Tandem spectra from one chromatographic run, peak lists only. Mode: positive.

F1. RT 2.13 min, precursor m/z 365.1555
123.084 [151] 145.101 [146] 149.021 [110] 160.049 [95] 179.041 [120] 184.038 [85] 203.026 [105] 204.031 [85] 224.219 [186] 243.096 [90] 247.132 [90] 248.008 [125] 252.065 [95] 262.029 [120] 268.054 [171] 274.038 [90] 275.115 [95] 282.997 [110] 292.009 [140] 315.171 [136] 319.062 [161] 324.989 [105] 329.092 [85] 329.172 [115] 333.139 [146] 337.212 [105] 359.116 [131] 362.286 [131] 362.983 [95] 363.161 [999]

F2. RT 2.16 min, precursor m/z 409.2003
101.058 [85] 129.024 [59] 149.065 [111] 173.013 [78] 198.053 [91] 207.064 [78] 213.021 [62] 233.079 [120] 233.253 [98] 236.039 [62] 238.085 [72] 239.092 [72] 247.063 [78] 252.081 [88] 267.063 [59] 270.203 [72] 273.050 [62] 279.165 [59] 298.109 [75] 305.098 [85] 307.949 [62] 323.115 [85] 325.104 [62] 331.007 [65] 351.142 [68] 354.896 [75] 370.056 [130] 382.116 [72] 388.279 [94] 389.130 [94] 391.196 [264] 392.193 [68] 394.188 [59] 407.020 [104] 407.166 [59] 409.195 [999]

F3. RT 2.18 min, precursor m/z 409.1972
96.044 [200] 105.040 [438] 139.036 [285] 151.986 [181] 171.032 [209] 185.007 [238] 193.101 [181] 199.094 [314] 210.142 [200] 211.134 [247] 219.091 [219] 227.090 [190] 231.112 [466] 244.880 [190] 254.108 [247] 262.141 [190] 272.184 [219] 278.134 [266] 278.164 [171] 283.081 [209] 294.067 [152] 295.140 [342] 306.918 [200] 310.038 [266] 338.138 [371] 341.250 [181] 345.112 [209] 347.177 [200] 351.224 [200] 359.223 [162] 365.126 [219] 391.189 [999] 392.216 [371]

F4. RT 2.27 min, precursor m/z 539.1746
199.066 [43] 209.071 [35] 227.059 [35] 277.928 [52] 281.091 [44] 283.099 [53] 285.061 [70] 302.172 [53] 305.084 [37] 306.084 [47] 320.984 [41] 332.122 [67] 337.106 [81] 353.109 [52] 365.127 [88] 366.135 [43] 372.929 [38] 375.201 [58] 385.468 [37] 395.483 [72] 395.987 [50] 406.138 [46] 411.937 [38] 414.095 [49] 417.130 [49] 420.239 [113] 436.850 [44] 467.023 [40] 486.012 [38] 498.494 [152] 507.485 [73] 507.912 [50] 510.010 [55] 511.404 [38] 536.202 [38] 539.175 [999]

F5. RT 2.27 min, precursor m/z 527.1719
90.974 [79] 116.055 [76] 135.070 [109] 138.056 [76] 181.081 [79] 185.041 [73] 195.072 [86] 233.076 [79] 245.039 [73] 248.051 [139] 251.131 [106] 261.051 [109] 267.875 [93] 270.986 [76] 272.080 [79] 280.031 [142] 281.121 [103] 282.092 [86] 285.068 [103] 326.963 [93] 332.123 [109] 337.105 [136] 361.102 [116] 368.894 [132] 372.778 [83] 388.031 [83] 392.090 [106] 465.165 [73] 476.093 [106] 483.141 [103] 487.478 [76] 512.737 [73] 516.123 [96] 524.195 [169] 525.150 [79] 527.173 [999]

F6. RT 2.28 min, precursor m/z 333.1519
105.035 [38] 106.035 [27] 112.878 [21] 117.058 [22] 133.975 [20] 147.050 [16] 149.059 [999] 150.062 [130] 151.065 [35] 160.982 [39] 165.054 [18] 167.106 [16] 177.164 [27] 195.138 [20] 215.012 [28] 219.100 [22] 234.107 [24] 236.061 [21] 245.078 [25] 265.121 [19] 268.082 [16] 270.100 [21] 282.080 [41] 289.082 [20] 291.980 [22] 296.177 [17] 299.078 [24] 306.119 [22] 315.093 [26] 331.140 [17] 331.193 [25] 333.154 [239]

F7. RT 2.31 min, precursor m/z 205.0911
134.994 [37] 139.052 [42] 160.057 [31] 161.068 [57] 161.135 [39] 173.035 [48] 174.076 [48] 176.079 [45] 179.147 [34] 180.980 [40] 181.038 [39] 183.079 [249] 186.957 [31] 188.073 [27] 196.020 [28] 205.092 [999]

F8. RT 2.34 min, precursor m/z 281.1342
97.103 [41] 105.033 [92] 124.084 [58] 128.986 [47] 129.057 [69] 130.989 [62] 149.066 [58] 150.052 [43] 151.051 [58] 159.042 [39] 165.089 [60] 169.014 [43] 181.006 [43] 182.070 [39] 183.058 [47] 186.085 [64] 191.153 [51] 193.120 [53] 195.041 [64] 204.055 [68] 211.984 [62] 218.888 [41] 243.056 [43] 245.131 [49] 248.037 [45] 258.916 [85] 261.066 [69] 263.132 [53] 263.163 [96] 263.201 [43] 268.060 [64] 270.079 [103] 279.064 [51] 279.113 [73] 279.335 [62] 281.132 [999]

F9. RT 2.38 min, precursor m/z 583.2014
158.168 [56] 165.017 [70] 169.048 [54] 178.050 [50] 180.062 [63] 200.060 [72] 209.051 [52] 267.053 [63] 267.113 [133] 267.157 [506] 267.187 [95] 268.137 [95] 268.956 [52] 281.139 [85] 283.145 [83] 309.135 [67] 313.030 [56] 330.083 [67] 337.106 [549] 338.113 [173] 344.197 [85] 348.119 [54] 360.115 [56] 402.886 [61] 440.908 [52] 441.172 [52] 463.253 [283] 480.079 [56] 495.336 [67] 501.696 [59] 509.084 [54] 539.300 [56] 551.537 [83] 580.167 [106] 581.236 [92] 583.200 [999]

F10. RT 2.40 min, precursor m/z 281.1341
97.099 [510] 128.986 [361] 150.981 [446] 154.051 [595] 156.102 [361] 160.941 [468] 182.076 [595] 196.022 [659] 200.940 [744] 206.121 [765] 211.061 [468] 215.026 [617] 222.086 [361] 229.079 [383] 233.076 [383] 237.115 [680] 240.913 [617] 244.128 [425] 246.887 [340] 253.077 [786] 258.927 [468] 259.047 [361] 261.227 [425] 263.094 [617] 265.142 [489] 270.923 [510] 275.120 [425] 281.131 [999]

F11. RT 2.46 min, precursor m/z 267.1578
99.036 [21] 100.078 [22] 101.023 [18] 105.031 [17] 115.058 [29] 121.098 [33] 130.093 [15] 137.063 [18] 147.043 [21] 147.083 [17] 177.115 [22] 182.073 [22] 185.019 [13] 194.069 [25] 199.043 [15] 209.054 [17] 209.121 [28] 214.969 [17] 217.081 [18] 229.085 [32] 231.133 [17] 233.116 [18] 238.053 [29] 238.985 [17] 248.036 [16] 249.112 [22] 249.146 [112] 264.066 [18] 265.137 [24] 267.157 [999]

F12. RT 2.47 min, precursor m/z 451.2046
116.068 [350] 154.942 [227] 167.074 [381] 175.039 [288] 181.004 [309] 195.106 [247] 206.076 [278] 209.080 [309] 209.114 [412] 213.045 [288] 227.003 [319] 231.052 [350] 237.106 [278] 239.126 [237] 242.998 [257] 245.051 [319] 247.033 [340] 249.069 [453] 251.119 [247] 265.145 [319] 268.162 [505] 273.059 [247] 277.042 [360] 279.125 [278] 281.092 [257] 295.118 [247] 305.092 [237] 336.050 [247] 340.041 [422] 393.210 [999] 402.181 [350] 428.754 [237] 433.239 [257] 435.216 [566] 449.146 [257] 449.177 [309]

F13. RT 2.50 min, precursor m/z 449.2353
81.033 [47] 114.971 [52] 160.948 [49] 163.037 [54] 166.007 [75] 177.113 [69] 201.002 [52] 212.056 [58] 221.073 [47] 225.112 [58] 227.180 [73] 228.138 [75] 238.108 [67] 250.081 [99] 254.087 [75] 265.086 [60] 265.145 [112] 267.058 [56] 284.116 [92] 290.131 [54] 295.072 [95] 311.109 [54] 326.117 [77] 334.086 [54] 337.073 [84] 340.190 [56] 347.101 [54] 379.171 [58] 391.194 [318] 392.222 [49] 396.237 [54] 398.126 [56] 407.052 [56] 410.700 [49] 414.425 [71] 449.235 [999]

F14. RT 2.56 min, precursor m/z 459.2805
79.974 [62] 87.051 [108] 89.058 [349] 90.062 [144] 131.061 [72] 133.086 [999] 134.089 [69] 151.066 [67] 153.079 [80] 160.989 [72] 174.055 [64] 176.013 [69] 177.112 [719] 179.118 [98] 221.137 [252] 235.085 [62] 239.089 [95] 249.110 [64] 260.052 [67] 262.117 [74] 265.136 [92] 267.048 [108] 282.008 [87] 283.020 [69] 284.186 [64] 286.019 [80] 300.124 [64] 341.080 [67] 345.218 [116] 371.247 [85] 375.081 [82] 376.995 [108] 409.171 [80] 415.240 [95] 457.247 [134] 459.283 [755]

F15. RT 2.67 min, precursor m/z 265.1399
79.012 [72] 93.070 [138] 99.044 [57] 119.084 [81] 136.935 [75] 139.115 [69] 140.038 [90] 159.080 [84] 163.077 [66] 163.105 [90] 164.956 [69] 168.994 [111] 192.074 [63] 194.060 [75] 194.123 [111] 197.015 [66] 197.052 [114] 216.079 [75] 221.055 [75] 227.039 [72] 247.006 [72] 247.087 [66] 247.908 [57] 249.112 [182] 249.294 [48] 265.144 [999]

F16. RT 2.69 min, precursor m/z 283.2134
98.972 [58] 112.086 [580] 123.045 [289] 123.083 [50] 125.098 [85] 127.110 [42] 149.055 [62] 163.081 [60] 165.055 [42] 165.089 [44] 167.065 [106] 179.004 [54] 184.104 [46] 194.166 [54] 197.017 [62] 205.081 [48] 207.093 [44] 212.177 [48] 221.171 [64] 225.113 [62] 228.071 [66] 229.083 [69] 231.097 [44] 238.166 [48] 247.130 [83] 251.121 [71] 252.004 [48] 252.128 [60] 258.930 [52] 265.145 [122] 266.185 [46] 267.157 [52] 267.200 [48] 271.121 [48] 273.137 [54] 283.212 [999]

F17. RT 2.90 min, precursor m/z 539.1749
143.031 [143] 188.995 [153] 190.092 [159] 200.081 [137] 215.023 [206] 223.138 [328] 225.110 [148] 232.071 [153] 234.082 [174] 235.101 [180] 265.075 [148] 295.148 [222] 301.082 [137] 307.154 [143] 311.076 [169] 329.034 [180] 330.087 [407] 337.016 [143] 337.105 [497] 342.790 [159] 365.131 [264] 395.436 [190] 395.475 [143] 404.477 [143] 417.209 [153] 423.128 [148] 451.492 [254] 471.932 [143] 477.167 [148] 498.494 [386] 503.271 [159] 507.500 [803] 519.013 [143] 537.262 [322] 537.301 [169] 539.176 [999]

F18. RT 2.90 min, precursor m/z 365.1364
83.082 [16] 96.087 [16] 99.122 [18] 127.035 [17] 137.057 [17] 148.052 [17] 152.039 [21] 163.066 [23] 166.090 [31] 167.068 [14] 181.967 [14] 189.045 [21] 189.117 [17] 190.164 [18] 208.065 [14] 218.082 [19] 218.139 [31] 223.072 [14] 227.130 [17] 228.060 [28] 235.054 [16] 236.025 [14] 236.140 [30] 239.124 [22] 243.100 [21] 274.696 [16] 302.096 [14] 305.063 [16] 319.161 [16] 330.124 [14] 333.117 [23] 333.164 [22] 339.119 [16] 347.143 [22] 363.092 [16] 365.137 [999]

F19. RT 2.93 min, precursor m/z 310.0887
79.056 [393] 83.048 [458] 85.030 [409] 97.028 [737] 127.113 [442] 138.968 [491] 151.112 [655] 153.041 [524] 157.993 [458] 167.075 [426] 168.047 [442] 191.032 [393] 202.048 [573] 205.084 [393] 206.058 [475] 207.037 [688] 209.017 [458] 223.033 [458] 227.021 [458] 230.992 [442] 237.021 [524] 264.055 [491] 264.168 [524] 266.989 [524] 276.028 [458] 276.117 [409] 281.121 [393] 281.145 [442] 285.089 [639] 290.081 [393] 291.061 [524] 291.164 [409] 293.201 [458] 295.090 [655] 301.221 [393] 308.156 [999]

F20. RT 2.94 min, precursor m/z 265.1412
109.062 [13] 118.925 [13] 127.075 [24] 128.161 [13] 129.066 [13] 145.067 [12] 146.067 [17] 147.057 [15] 147.082 [12] 153.024 [12] 155.057 [11] 173.040 [13] 173.060 [56] 173.131 [12] 174.059 [13] 179.067 [30] 179.084 [21] 181.101 [16] 185.121 [10] 187.051 [12] 190.064 [38] 193.084 [11] 203.072 [24] 205.085 [86] 207.102 [17] 212.216 [15] 217.041 [11] 217.097 [19] 223.075 [11] 223.146 [14] 223.977 [13] 230.079 [12] 237.074 [12] 245.072 [12] 249.147 [34] 265.143 [999]

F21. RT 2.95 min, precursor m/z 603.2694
165.020 [11] 209.048 [38] 210.054 [12] 227.060 [147] 228.062 [30] 245.070 [396] 246.074 [25] 263.081 [290] 264.085 [37] 343.102 [10] 415.021 [10] 415.165 [999] 416.168 [203] 417.174 [38] 419.160 [13] 433.174 [45] 434.179 [16]

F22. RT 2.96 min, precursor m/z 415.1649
89.110 [37] 105.030 [27] 121.065 [35] 123.046 [26] 126.094 [30] 145.028 [36] 149.051 [29] 153.022 [51] 158.117 [28] 163.038 [57] 171.034 [58] 189.041 [49] 209.078 [30] 211.104 [35] 225.108 [33] 227.061 [155] 229.074 [29] 235.098 [47] 245.070 [662] 246.078 [84] 261.153 [38] 263.079 [909] 264.087 [45] 265.086 [36] 281.096 [89] 320.129 [34] 324.095 [28] 334.113 [50] 338.073 [27] 343.071 [34] 362.116 [29] 387.188 [28] 392.053 [34] 413.217 [72] 413.265 [43] 415.165 [999]

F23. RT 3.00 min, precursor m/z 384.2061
80.052 [18] 123.046 [15] 130.067 [21] 144.077 [15] 149.059 [15] 152.048 [20] 163.031 [21] 166.086 [21] 167.083 [16] 177.058 [16] 177.119 [20] 178.086 [18] 188.100 [52] 221.006 [17] 221.035 [15] 226.088 [15] 232.131 [16] 247.065 [15] 275.025 [15] 306.135 [20] 325.784 [15] 347.099 [19] 351.695 [15] 352.125 [17] 361.159 [15] 362.688 [21] 373.221 [37] 382.197 [34] 382.702 [17] 384.206 [999]

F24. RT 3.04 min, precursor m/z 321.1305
117.070 [51] 121.067 [51] 123.042 [98] 126.097 [75] 145.074 [75] 154.945 [75] 157.087 [63] 160.074 [47] 177.954 [75] 184.080 [49] 188.085 [47] 209.122 [51] 213.062 [54] 215.021 [56] 227.138 [58] 228.092 [58] 230.080 [58] 239.148 [49] 241.078 [142] 243.017 [56] 252.122 [77] 257.091 [72] 258.109 [124] 259.079 [121] 260.145 [54] 261.158 [54] 263.079 [61] 271.011 [63] 273.098 [49] 276.963 [56] 287.155 [79] 287.735 [79] 292.162 [49] 304.115 [159] 319.155 [58] 321.131 [999]

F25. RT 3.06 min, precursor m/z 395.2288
89.059 [999] 111.072 [113] 122.059 [94] 133.087 [485] 134.086 [106] 144.077 [313] 146.094 [163] 155.099 [366] 160.057 [100] 166.090 [667] 175.098 [144] 177.112 [623] 178.119 [144] 188.067 [100] 188.106 [520] 199.127 [163] 206.051 [103] 210.118 [272] 213.116 [103] 215.117 [91] 221.141 [216] 232.132 [172] 247.088 [116] 250.107 [91] 254.136 [100] 294.083 [94] 298.172 [128] 332.145 [94] 333.086 [106] 340.709 [97] 354.200 [103] 384.195 [91] 392.668 [110] 393.188 [166] 393.273 [135] 395.230 [247]

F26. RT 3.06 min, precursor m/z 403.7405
89.061 [664] 129.018 [847] 131.047 [183] 133.086 [567] 144.075 [195] 147.019 [207] 159.051 [189] 163.077 [292] 166.089 [664] 177.018 [189] 178.110 [238] 185.082 [244] 188.101 [426] 219.119 [171] 221.137 [274] 222.146 [171] 245.002 [171] 254.148 [183] 259.155 [244] 270.982 [195] 282.879 [256] 359.675 [262] 381.185 [195] 383.928 [177] 384.142 [335] 384.739 [329] 395.033 [207] 395.231 [999] 395.730 [286] 396.242 [201] 401.671 [177]

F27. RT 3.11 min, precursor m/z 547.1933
164.071 [11] 181.051 [33] 182.082 [17] 185.085 [18] 215.023 [24] 233.079 [154] 234.079 [17] 283.039 [10] 285.064 [46] 335.187 [14] 337.104 [999] 338.107 [176] 339.104 [35] 340.108 [12]

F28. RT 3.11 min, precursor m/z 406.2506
80.056 [49] 81.055 [49] 87.042 [114] 89.020 [50] 89.060 [999] 102.068 [205] 124.082 [99] 131.070 [104] 133.085 [969] 136.934 [54] 141.094 [49] 146.092 [67] 155.097 [214] 163.077 [114] 168.110 [138] 177.112 [288] 181.047 [54] 186.116 [71] 197.041 [52] 211.096 [113] 212.100 [52] 221.137 [230] 230.058 [76] 233.075 [156] 239.147 [106] 243.156 [86] 252.107 [61] 282.087 [50] 283.177 [64] 289.048 [59] 300.120 [62] 303.076 [61] 318.257 [52] 327.205 [86] 371.234 [66] 406.245 [143]

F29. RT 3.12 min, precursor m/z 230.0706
77.038 [28] 95.049 [18] 100.991 [11] 105.033 [601] 106.037 [73] 107.034 [7] 117.002 [9] 119.002 [16] 137.013 [10] 145.020 [23] 149.060 [199] 150.062 [138] 151.065 [25] 160.991 [80] 163.027 [80] 179.002 [155] 180.006 [12] 181.014 [9] 181.037 [54] 197.012 [220] 198.019 [35] 199.016 [7] 207.057 [51] 212.097 [20] 215.023 [348] 215.994 [6] 216.028 [31] 225.064 [61] 226.069 [8] 230.071 [999]

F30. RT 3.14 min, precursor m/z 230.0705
77.038 [31] 95.048 [22] 100.992 [14] 105.033 [585] 106.037 [60] 135.133 [7] 137.012 [11] 145.016 [37] 149.060 [133] 150.064 [149] 151.066 [12] 160.991 [65] 161.997 [6] 163.028 [82] 165.882 [6] 165.988 [7] 179.001 [139] 180.000 [9] 181.040 [80] 182.042 [6] 184.005 [8] 197.012 [199] 198.016 [28] 199.013 [8] 207.055 [82] 208.058 [11] 211.093 [10] 212.101 [27] 215.024 [326] 216.026 [35] 217.023 [11] 225.065 [49] 226.070 [11] 230.071 [999]

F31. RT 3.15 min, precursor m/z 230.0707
77.038 [16] 95.048 [26] 100.990 [9] 105.034 [601] 106.037 [48] 115.080 [10] 118.983 [8] 134.003 [9] 137.011 [9] 149.035 [9] 149.060 [229] 150.062 [141] 151.065 [14] 160.920 [9] 160.992 [40] 161.992 [14] 163.029 [75] 164.039 [9] 178.966 [8] 179.004 [146] 181.038 [94] 182.997 [8] 195.047 [9] 197.013 [217] 198.016 [34] 207.053 [83] 212.100 [67] 214.976 [14] 215.024 [371] 216.029 [17] 217.031 [13] 225.065 [51] 230.071 [999]

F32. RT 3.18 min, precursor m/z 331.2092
81.074 [10] 105.032 [44] 124.083 [13] 132.074 [10] 137.060 [12] 149.060 [711] 155.109 [11] 167.147 [10] 175.090 [11] 179.002 [22] 190.021 [14] 197.012 [22] 201.039 [12] 208.056 [11] 213.054 [13] 222.081 [10] 226.128 [20] 230.069 [31] 231.070 [11] 232.069 [15] 233.157 [11] 249.153 [20] 275.111 [14] 279.198 [21] 285.069 [28] 286.058 [11] 287.011 [15] 288.101 [13] 291.266 [11] 292.962 [11] 294.178 [19] 297.230 [14] 301.119 [19] 329.150 [23] 329.194 [131] 331.209 [999]

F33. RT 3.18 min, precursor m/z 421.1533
105.032 [129] 121.106 [36] 123.068 [31] 123.118 [35] 126.066 [30] 129.016 [35] 149.060 [999] 150.064 [78] 164.067 [39] 178.998 [43] 181.084 [30] 188.075 [36] 199.067 [49] 211.063 [166] 211.097 [493] 212.097 [64] 213.111 [40] 215.026 [64] 219.098 [39] 222.117 [33] 229.077 [62] 233.083 [60] 247.087 [551] 248.053 [31] 248.088 [54] 281.037 [41] 282.973 [33] 284.116 [35] 302.085 [34] 311.165 [33] 322.149 [36] 323.146 [35] 325.030 [39] 370.144 [33] 418.257 [54] 421.154 [466]

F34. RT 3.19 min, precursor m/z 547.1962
181.048 [14] 233.079 [118] 234.083 [24] 337.105 [999] 337.162 [11] 338.110 [218] 339.117 [18]

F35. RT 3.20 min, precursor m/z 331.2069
89.058 [17] 93.070 [21] 105.033 [51] 125.063 [21] 135.048 [23] 137.098 [15] 142.892 [23] 143.093 [41] 149.019 [14] 149.060 [999] 150.066 [92] 152.041 [21] 156.083 [15] 166.087 [24] 172.109 [15] 175.052 [17] 176.145 [28] 192.107 [16] 197.014 [15] 197.100 [17] 197.116 [15] 202.122 [19] 206.080 [23] 209.121 [17] 213.103 [18] 215.023 [19] 230.074 [24] 234.159 [17] 255.229 [16] 273.078 [19] 297.132 [17] 309.071 [19] 314.170 [16] 329.154 [25] 329.199 [91] 331.207 [639]

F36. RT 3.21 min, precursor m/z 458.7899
89.060 [765] 102.068 [138] 114.059 [90] 133.085 [859] 144.079 [214] 166.095 [218] 175.105 [119] 177.112 [368] 184.078 [83] 188.103 [198] 199.125 [115] 210.119 [202] 211.067 [101] 215.026 [131] 220.061 [108] 221.134 [296] 230.033 [80] 233.079 [967] 234.084 [294] 247.056 [285] 247.093 [85] 247.133 [220] 249.155 [87] 251.120 [119] 251.161 [999] 252.161 [172] 254.142 [80] 265.166 [172] 267.052 [145] 269.112 [83] 285.067 [110] 286.068 [108] 327.154 [96] 333.061 [90] 457.164 [133] 457.240 [142]

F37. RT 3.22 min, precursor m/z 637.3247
198.119 [12] 211.125 [24] 220.995 [9] 228.101 [11] 233.084 [11] 239.154 [10] 256.118 [9] 265.142 [10] 269.129 [22] 270.132 [12] 271.145 [32] 283.144 [17] 284.153 [30] 285.161 [69] 323.140 [11] 325.158 [10] 337.110 [15] 343.165 [426] 343.979 [10] 344.080 [11] 344.174 [608] 345.177 [129] 346.179 [35] 374.074 [9] 424.133 [12] 425.217 [46] 427.239 [13] 429.176 [10] 468.247 [20] 469.259 [128] 470.259 [29] 471.268 [18] 495.206 [9] 512.235 [78] 513.246 [29] 637.323 [999]

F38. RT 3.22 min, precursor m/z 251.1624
107.049 [56] 136.060 [54] 143.035 [70] 151.121 [44] 152.043 [44] 170.055 [42] 173.077 [62] 176.119 [46] 204.105 [36] 207.098 [54] 211.074 [40] 215.021 [50] 217.120 [42] 227.047 [48] 233.106 [42] 234.199 [102] 235.089 [38] 245.073 [40] 251.162 [999]

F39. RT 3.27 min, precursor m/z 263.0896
118.964 [40] 123.041 [55] 138.966 [45] 146.028 [52] 153.088 [47] 164.052 [64] 165.037 [74] 166.082 [52] 173.133 [69] 179.038 [62] 189.125 [38] 197.941 [50] 198.017 [76] 203.071 [123] 215.018 [81] 219.046 [71] 222.028 [38] 231.064 [251] 232.065 [90] 235.069 [43] 238.995 [52] 239.049 [59] 245.034 [38] 246.143 [45] 247.135 [76] 261.112 [78] 261.163 [64] 263.093 [999]

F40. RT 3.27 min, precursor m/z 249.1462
121.029 [45] 132.080 [43] 136.930 [59] 143.033 [54] 155.087 [38] 160.988 [41] 169.051 [72] 175.070 [52] 200.085 [47] 201.139 [68] 204.099 [68] 205.125 [70] 215.018 [50] 215.082 [41] 229.099 [59] 230.143 [45] 231.066 [59] 233.095 [50] 236.088 [108] 247.125 [52] 249.147 [999]

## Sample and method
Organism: Homo sapiens
Instrument: maXis
Sample: material: feces
Data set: Danone fermentation study
